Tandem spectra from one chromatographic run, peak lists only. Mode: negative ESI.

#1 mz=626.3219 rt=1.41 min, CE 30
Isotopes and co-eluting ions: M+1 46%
61.9878 = 100
111.0213 = 70
199.0636 = 10
577.2343 = 84

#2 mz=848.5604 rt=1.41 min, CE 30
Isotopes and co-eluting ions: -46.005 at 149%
111.0194 = 4
335.2216 = 4
736.5391 = 100
774.5512 = 5
788.5638 = 7
848.5496 = 5

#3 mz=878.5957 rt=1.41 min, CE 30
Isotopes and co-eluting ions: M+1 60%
111.0210 = 100
127.0056 = 5
736.5361 = 8
748.5518 = 12
752.5488 = 14
758.4979 = 12
766.5419 = 25
776.5549 = 13
804.5569 = 6
804.5931 = 29
804.6405 = 16
816.6066 = 16
828.6609 = 7
878.5830 = 23

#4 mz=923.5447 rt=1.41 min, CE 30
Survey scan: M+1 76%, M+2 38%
126.9993 = 1
186.0375 = 2
359.2233 = 1
751.5511 = 13
751.5803 = 2
811.6362 = 11
811.6716 = 1
835.4431 = 1
891.5067 = 3
891.5408 = 4
923.5457 = 100

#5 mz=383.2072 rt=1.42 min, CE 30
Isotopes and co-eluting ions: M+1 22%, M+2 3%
347.2593 = 100
365.2702 = 7

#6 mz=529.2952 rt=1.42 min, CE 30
331.2044 = 100
347.2576 = 41

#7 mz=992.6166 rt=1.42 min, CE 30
61.9896 = 20
275.1881 = 10
275.2027 = 5
276.1986 = 43
379.1239 = 56
380.1357 = 59
398.1276 = 17
630.3017 = 58
647.3598 = 15
655.3230 = 7
655.3517 = 7
656.3303 = 100
673.3203 = 23
682.3352 = 57
812.5432 = 8
932.5311 = 53
932.5662 = 57

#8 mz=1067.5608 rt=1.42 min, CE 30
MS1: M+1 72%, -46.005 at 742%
111.0187 = 65
397.1286 = 32
653.3307 = 41
681.3587 = 25
699.3524 = 60
699.3810 = 26
955.5136 = 100
1067.5554 = 48

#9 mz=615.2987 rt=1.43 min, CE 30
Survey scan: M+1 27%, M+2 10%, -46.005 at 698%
75.0082 = 45
103.0019 = 100
307.1841 = 56
555.2842 = 17

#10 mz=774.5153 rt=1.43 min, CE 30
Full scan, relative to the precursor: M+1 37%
556.4654 = 2
556.4852 = 2
724.5157 = 1
736.5374 = 29
736.5845 = 1
738.5443 = 5
774.5173 = 100

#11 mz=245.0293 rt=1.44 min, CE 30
42.0009 = 21
59.0155 = 35
71.0153 = 26
97.0322 = 3
111.0207 = 100
139.0044 = 15
140.0109 = 11
140.0159 = 11

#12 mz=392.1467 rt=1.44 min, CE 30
61.9914 = 13
112.0416 = 13
142.0499 = 100
149.0312 = 27
177.0251 = 21
223.0685 = 21

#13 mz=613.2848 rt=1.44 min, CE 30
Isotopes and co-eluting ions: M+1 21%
75.0071 = 46
75.0149 = 10
103.0033 = 100
275.2120 = 40
276.1964 = 20
555.2824 = 49

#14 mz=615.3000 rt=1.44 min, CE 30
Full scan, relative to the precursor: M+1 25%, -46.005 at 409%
75.0084 = 21
103.0034 = 100

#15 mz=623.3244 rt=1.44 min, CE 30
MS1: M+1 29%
111.0201 = 100
253.0902 = 20
283.2416 = 15
327.2322 = 66
579.2413 = 3

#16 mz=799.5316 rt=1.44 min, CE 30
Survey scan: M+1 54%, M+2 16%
61.9897 = 100
739.5695 = 5
799.5215 = 20

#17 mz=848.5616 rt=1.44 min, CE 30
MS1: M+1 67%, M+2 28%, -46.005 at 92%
111.0201 = 8
335.2247 = 17
336.2107 = 4
336.2296 = 6
556.4808 = 6
574.4507 = 3
736.5120 = 31
736.5380 = 100
736.5639 = 18
736.6036 = 11
744.5121 = 9
796.5936 = 6
810.6387 = 7
814.6083 = 6

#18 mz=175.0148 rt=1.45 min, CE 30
44.9998 = 5
59.0161 = 7
61.9880 = 6
67.0211 = 7
79.9603 = 11
83.9339 = 7
85.0309 = 5
115.9392 = 12
131.0363 = 12
159.0340 = 100

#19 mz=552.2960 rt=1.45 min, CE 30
61.9879 = 61
253.0896 = 35
253.2208 = 18
254.0926 = 9
255.2293 = 40
255.2470 = 8
256.2334 = 100

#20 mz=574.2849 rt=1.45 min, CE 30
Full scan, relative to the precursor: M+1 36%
61.9885 = 100
277.2136 = 7
278.2186 = 11

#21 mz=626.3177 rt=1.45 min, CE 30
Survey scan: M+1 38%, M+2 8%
61.9881 = 100
111.0213 = 38
112.0179 = 11
365.2672 = 13

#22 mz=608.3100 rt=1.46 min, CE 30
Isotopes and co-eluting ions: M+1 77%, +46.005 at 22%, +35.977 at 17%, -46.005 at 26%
52.0204 = 31
98.0255 = 43
532.1630 = 100
532.1840 = 100

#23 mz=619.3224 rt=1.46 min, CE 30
103.0040 = 100

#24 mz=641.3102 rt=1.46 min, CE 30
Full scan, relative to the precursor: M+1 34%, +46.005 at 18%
75.0093 = 91
85.0355 = 23
103.0024 = 94
129.0175 = 100
155.0668 = 21

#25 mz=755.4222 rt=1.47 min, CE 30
755.3948 = 11
755.4316 = 94
755.4689 = 11
755.5128 = 23
755.5800 = 100

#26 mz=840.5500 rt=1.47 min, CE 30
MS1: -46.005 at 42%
75.0122 = 21
103.0052 = 32
736.5359 = 100
736.5982 = 17
766.5037 = 9
766.5297 = 61
766.6299 = 4
780.5912 = 48
780.6144 = 9

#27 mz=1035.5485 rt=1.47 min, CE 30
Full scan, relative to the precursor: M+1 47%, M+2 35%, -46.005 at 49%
103.0053 = 100
240.0479 = 28
655.3269 = 46
736.5544 = 16
931.5023 = 36

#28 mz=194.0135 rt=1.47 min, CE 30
61.9920 = 88
73.0286 = 48
79.9580 = 100
80.9637 = 38
149.0581 = 34

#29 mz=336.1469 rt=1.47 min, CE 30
59.0140 = 9
61.9904 = 9
111.0155 = 30
115.0374 = 40
135.0841 = 4
202.1728 = 16
218.1626 = 11
246.1951 = 12
256.2150 = 69
274.2154 = 87
336.1440 = 100

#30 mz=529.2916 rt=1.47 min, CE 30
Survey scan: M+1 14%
155.0685 = 100
275.2052 = 100

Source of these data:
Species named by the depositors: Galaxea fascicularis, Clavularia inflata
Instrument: ABI Sciex 6600 TripleTOF
Method: HILIC, negative mode
Treatment: control (27 °C)
Material: whole coral holobiont
Time: 72 h
Sample: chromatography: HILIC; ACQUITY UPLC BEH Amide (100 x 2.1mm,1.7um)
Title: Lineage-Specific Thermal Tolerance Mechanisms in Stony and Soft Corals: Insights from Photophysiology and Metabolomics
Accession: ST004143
